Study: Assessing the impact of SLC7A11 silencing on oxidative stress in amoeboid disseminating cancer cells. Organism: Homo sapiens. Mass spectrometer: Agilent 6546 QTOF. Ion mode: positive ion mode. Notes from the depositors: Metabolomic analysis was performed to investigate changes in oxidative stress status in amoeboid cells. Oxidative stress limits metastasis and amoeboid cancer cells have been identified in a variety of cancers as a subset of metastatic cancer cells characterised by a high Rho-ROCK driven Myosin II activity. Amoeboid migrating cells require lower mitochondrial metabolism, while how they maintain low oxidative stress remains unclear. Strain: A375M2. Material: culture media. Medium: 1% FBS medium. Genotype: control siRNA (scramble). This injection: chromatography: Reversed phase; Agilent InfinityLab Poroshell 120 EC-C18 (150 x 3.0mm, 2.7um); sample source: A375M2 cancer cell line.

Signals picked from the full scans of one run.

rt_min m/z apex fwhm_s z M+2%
2.79 458.853 5.8e4 11 1 20
2.79 474.830 4.6e4 10 1 6
2.80 110.008 5.6e4 13 1 -
2.80 328.896 4.9e4 11 1 16
2.80 170.927 3.9e4 12 - -
2.82 198.939 3.0e5 12 1 17
2.85 263.145 1.7e5 12 1 2
2.85 246.118 4.0e4 11 1 -
2.87 182.961 1.1e5 11 - -
2.87 221.123 6.1e4 12 1 -
2.87 108.961 4.7e4 9 - -
2.92 220.873 6.4e4 4 - -
2.97 164.919 7.8e4 6 - -
2.99 263.145 1.2e5 3 1 -
3.00 600.280 4.5e5 4 1 6
3.00 582.270 1.5e5 5 1 -
3.02 191.075 1.4e5 4 1 -
3.15 582.269 3.9e4 4 1 12
3.17 614.296 5.2e4 6 1 8
3.19 219.082 5.6e4 4 1 -
3.20 191.039 1.5e5 4 1 -
3.20 283.068 3.8e4 4 - -
3.32 203.061 4.6e4 7 - -
3.34 104.106 2.1e5 7 1 1
3.35 140.067 6.1e4 6 1 -
3.37 685.278 6.1e4 7 1 11
3.39 203.051 6.7e5 13 1 -
3.40 118.086 2.0e5 8 1 1
3.40 137.070 7.1e4 6 1 -
3.40 383.114 4.3e4 11 1 5
3.42 162.111 1.3e5 6 1 -
3.49 122.071 1.3e6 8 1 -
3.49 144.047 4.8e5 8 1 5
3.49 113.029 9.1e4 8 1 6
3.49 265.110 6.7e4 5 1 6
3.49 112.021 4.3e4 5 - -
3.50 136.047 4.2e4 8 1 -
3.52 114.066 3.2e5 5 1 -
3.52 365.104 3.0e5 11 1 4
3.57 132.076 2.0e5 6 1 -
3.57 154.058 4.4e4 4 - -
3.60 449.075 1.4e5 5 1 10
3.60 146.117 6.7e4 4 1 -
3.60 471.057 4.9e4 5 1 12
3.62 427.093 2.5e5 4 1 13
3.62 527.155 1.4e5 6 1 6
3.62 203.149 1.4e5 5 1 -
3.62 110.071 8.1e4 5 1 17
3.62 144.101 8.1e4 7 - -
3.62 116.070 7.4e4 6 1 -
3.62 298.051 5.7e4 4 - -
3.62 158.128 5.5e4 5 1 -
3.62 170.117 5.4e4 5 1 -
3.62 130.049 4.0e4 6 - -
3.64 294.141 3.2e5 11 1 2
3.64 130.086 2.7e5 5 1 -
3.64 167.092 1.3e5 4 1 -
3.64 199.107 8.7e4 5 1 -
3.64 112.050 6.6e4 5 - -
3.64 160.132 5.7e4 5 1 -
3.64 229.117 5.5e4 5 1 -
3.64 139.097 3.8e4 4 - -
3.65 158.117 6.5e4 6 1 -
3.65 150.077 5.3e4 5 - -
3.65 281.123 5.0e4 6 1 -
3.67 204.122 2.6e5 6 1 1
3.67 150.054 5.3e4 5 1 -
3.69 100.021 6.4e4 9 1 6
3.69 145.049 3.9e4 5 1 -
3.70 316.122 1.5e5 13 1 3
3.70 195.112 9.6e4 12 1 -
3.70 146.026 4.5e4 11 1 -
3.72 209.127 1.3e6 11 1 1
3.72 272.159 1.0e6 14 1 2
3.72 255.132 1.2e5 10 1 -
3.72 226.154 1.1e5 11 1 -
3.72 181.096 4.8e4 11 1 -
3.79 257.977 5.5e4 13 1 7
3.79 314.206 5.3e4 9 1 -
3.79 229.153 4.0e4 11 1 -
3.85 242.916 4.2e4 32 - -
3.90 203.051 2.3e5 23 1 2
3.92 162.049 7.1e4 28 1 -
4.17 331.995 3.9e4 25 - -
4.24 214.917 6.3e4 20 - -
4.29 294.141 3.3e5 6 1 2
4.29 316.123 7.5e4 4 1 -
4.30 272.159 2.8e6 5 1 2
4.30 209.127 2.2e6 5 1 1
4.30 123.055 7.0e5 5 1 -
4.30 255.132 2.6e5 5 1 -
4.30 226.154 2.4e5 5 1 2
4.30 195.112 1.3e5 4 1 -
4.30 130.085 1.3e5 5 1 -
4.30 281.123 9.8e4 4 1 -
4.30 181.096 8.8e4 5 1 -
4.30 286.174 7.0e4 5 1 -
4.30 235.117 5.2e4 4 1 12
4.30 258.143 5.0e4 4 1 -
4.30 126.054 4.0e4 6 1 -
4.30 241.117 3.8e4 4 1 -
4.32 262.127 8.4e4 5 1 -
4.34 133.031 2.1e5 6 1 6
4.34 104.052 1.4e5 5 1 7
4.34 102.054 8.3e4 6 1 14
4.35 150.057 1.3e5 5 1 6
4.35 451.004 3.8e4 7 1 5
4.37 236.997 1.2e5 8 1 2
4.37 111.007 4.4e4 5 - -
4.39 215.015 3.9e5 5 1 2
4.39 423.006 1.0e5 6 1 5
4.39 407.029 4.9e4 5 1 19
4.39 615.031 4.5e4 5 1 -
4.39 229.153 4.2e4 9 1 -
4.40 406.943 9.3e4 6 1 -
4.40 105.044 4.4e4 13 - -
4.40 107.072 4.3e4 12 - -
4.42 152.070 3.0e6 13 1 1
4.42 134.059 1.7e6 13 1 1
4.42 124.075 7.4e5 11 1 -
4.42 170.080 4.4e5 13 1 1
4.42 123.067 8.0e4 12 - -
4.44 106.064 1.8e5 13 - -
4.44 314.205 1.2e5 11 1 4
4.49 204.133 5.9e4 19 1 -
4.50 140.001 7.8e4 23 1 -
4.50 220.934 7.1e4 66 - -
4.52 473.000 1.1e5 19 1 -
4.52 167.996 6.7e4 25 1 -
4.54 297.037 2.0e5 17 1 4
4.54 410.102 1.1e5 16 - -
4.54 121.991 5.9e4 23 - -
4.54 269.043 4.8e4 16 1 -
4.57 130.049 1.1e6 16 1 1
4.57 426.079 1.6e5 17 1 5
4.57 152.031 1.6e5 19 1 -
4.57 343.959 1.2e5 24 1 5
4.60 155.081 2.1e6 12 1 1
4.60 126.054 6.3e5 12 1 -
4.60 113.070 1.8e5 12 1 -
4.60 223.067 1.3e5 13 1 3
4.60 174.013 1.0e5 20 1 -
4.60 102.054 7.1e4 14 - -
4.60 555.121 5.2e4 16 - -
4.62 201.086 3.6e5 12 1 1
4.67 198.952 7.8e4 36 - -
4.87 195.112 4.7e5 64 - -
4.87 130.097 7.0e4 56 - -
4.89 300.165 4.0e6 64 1 2
4.92 196.115 5.8e4 64 1 -
4.95 241.117 1.1e5 67 - -
4.97 283.138 4.7e4 54 - -
5.35 185.091 4.8e5 29 1 -
5.35 253.078 9.3e4 26 1 3
5.35 231.096 7.3e4 32 1 3
5.35 110.974 6.8e4 23 - -
5.35 236.898 4.2e4 64 - -
5.37 390.879 6.5e4 133 - -
5.39 158.960 8.8e4 59 - -
5.39 176.970 6.3e4 69 - -
5.39 304.948 5.0e4 35 - -
5.39 128.985 3.9e4 26 1 -
5.40 214.917 1.5e5 115 1 -
5.44 118.920 5.5e4 89 - -
5.55 196.906 9.6e4 130 - -
5.87 104.052 5.3e4 12 - -
5.89 133.031 6.7e4 12 1 9
5.89 150.057 4.6e4 12 1 5
6.00 165.053 7.1e5 33 1 1
6.00 119.048 7.1e5 34 1 1
6.00 147.043 2.9e5 34 1 -
6.00 107.048 1.2e5 36 - -
6.00 105.044 1.1e5 37 - -
6.00 103.053 8.6e4 35 - -
6.02 137.059 7.2e4 37 - -
6.04 136.075 2.3e6 36 1 -
6.04 123.043 1.3e6 37 1 1
6.04 182.080 6.4e5 31 1 -
6.04 121.064 1.6e5 35 1 -
6.04 118.064 9.7e4 33 - -
6.04 395.989 7.0e4 40 - -
6.07 109.064 6.8e4 36 - -
6.12 169.096 7.8e4 29 1 -
6.15 123.053 1.6e5 41 1 -
6.19 255.132 5.9e4 17 1 -
6.20 272.159 6.7e5 16 1 -
6.20 209.127 4.0e5 17 1 2
6.20 226.153 4.8e4 18 1 -
6.37 204.062 6.4e4 57 - -
6.64 223.067 5.0e4 13 1 -
6.65 155.080 1.0e5 14 1 -
6.70 346.010 7.2e4 35 1 -
6.75 154.083 6.6e4 25 - -
6.90 132.101 4.7e5 29 1 -
6.90 215.015 1.2e5 5 1 -
6.90 236.996 4.9e4 5 1 -
6.90 406.942 4.6e4 7 1 -
6.92 152.070 1.9e6 4 1 -
6.92 134.059 8.5e5 4 1 -
6.92 170.080 5.3e5 4 1 1
